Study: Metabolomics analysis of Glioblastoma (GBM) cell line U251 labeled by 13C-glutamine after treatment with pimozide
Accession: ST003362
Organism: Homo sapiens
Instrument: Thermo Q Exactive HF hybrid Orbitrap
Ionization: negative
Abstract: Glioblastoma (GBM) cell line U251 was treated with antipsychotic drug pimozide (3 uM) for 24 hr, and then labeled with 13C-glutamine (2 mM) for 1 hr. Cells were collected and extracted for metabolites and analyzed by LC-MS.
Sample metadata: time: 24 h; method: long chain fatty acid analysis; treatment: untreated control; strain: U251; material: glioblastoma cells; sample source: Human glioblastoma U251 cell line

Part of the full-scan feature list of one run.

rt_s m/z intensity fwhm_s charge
802 507.269 3.5e5 3 1
802 234.011 2.2e5 3 -
802 567.291 1.1e5 3 1
802 543.246 1.1e5 3 1
802 621.263 8.6e4 3 -
802 625.208 5.8e4 3 1
802 553.274 3.2e5 3 1
802 570.265 1.3e5 3 -
802 597.303 5.7e4 4 1
802 381.232 6.5e4 9 -
802 354.220 7.2e4 11 -
802 375.239 1.2e5 3 1
802 680.456 1.0e5 7 -
802 566.387 8.8e4 3 1
803 461.325 2.4e5 3 1
803 471.183 6.6e4 17 -
804 543.321 1.2e5 4 1
804 443.301 7.6e4 3 -
805 626.342 1.5e5 6 1
805 632.395 1.5e5 15 1
806 463.307 7.2e4 3 1
806 397.242 1.2e5 3 1
806 449.292 9.7e4 3 1
806 511.302 1.1e5 3 -
806 401.291 1.8e5 3 1
807 387.276 1.7e5 4 -
807 444.312 9.5e4 3 1
807 736.470 5.8e4 14 -
807 227.166 5.4e4 3 -
807 679.411 1.0e5 5 -
807 424.178 6.4e4 8 -
807 396.276 5.8e4 3 -
807 439.125 1.2e5 8 -
807 479.118 5.4e4 9 -
808 421.203 2.5e5 9 -
808 323.259 1.2e5 4 1
808 701.393 5.6e4 6 1
808 342.198 1.0e5 8 -
808 391.250 1.5e5 3 1
808 422.207 6.1e4 8 -
808 650.409 9.0e4 3 1
809 405.265 9.4e4 3 1
809 461.326 6.9e4 3 -
809 489.191 8.2e4 9 -
809 255.233 1.7e5 21 -
809 557.334 1.5e5 3 1
810 692.454 2.2e5 3 -
810 215.129 6.8e4 3 -
810 199.134 2.1e5 3 1
810 693.457 9.7e4 3 -
810 313.238 9.0e4 3 -
811 387.157 3.5e5 7 1
811 410.944 1.6e5 33 -
811 285.244 9.5e4 4 -
811 365.250 2.1e5 3 -
811 379.289 1.4e5 3 1
811 392.301 8.5e4 3 -
811 367.247 7.9e4 3 -
811 372.276 2.4e5 3 -
811 393.305 1.2e5 3 -
812 372.989 2.5e5 34 -
812 374.986 1.9e5 18 -
812 329.192 7.0e4 3 1
812 370.992 1.7e5 36 -
812 431.339 8.5e4 3 -
813 558.358 1.0e5 3 -
813 185.119 1.2e5 3 -
813 327.291 9.2e4 4 1
814 464.311 9.0e4 3 -
814 443.301 8.6e4 7 -
815 508.341 1.8e5 3 1
815 463.307 2.9e5 3 -
816 413.290 1.1e5 3 1
816 414.268 7.2e4 6 1
816 371.281 1.0e5 4 -
816 326.987 8.2e4 42 -
816 357.265 8.1e4 3 -
816 646.411 7.4e4 3 1
817 399.276 1.4e5 4 -
817 680.455 7.4e4 7 -
817 264.161 1.7e5 4 -
817 375.239 7.8e4 3 -
817 397.221 6.4e4 3 -
818 650.368 6.7e4 6 -
818 534.394 8.1e4 3 -
818 349.275 1.3e5 3 1
818 610.410 1.2e5 3 1
818 596.394 2.3e5 3 1
818 401.291 9.7e4 3 -
818 387.275 9.2e4 3 1
818 439.307 9.2e4 3 -
819 479.335 1.2e5 2 1
819 412.307 1.4e5 3 -
819 501.319 1.3e5 3 -
819 515.334 7.8e4 3 1
819 289.217 1.2e5 3 -
819 347.259 5.6e4 3 -
820 667.553 5.7e4 5 -
820 311.259 8.1e4 4 -
820 180.990 6.8e4 144 -
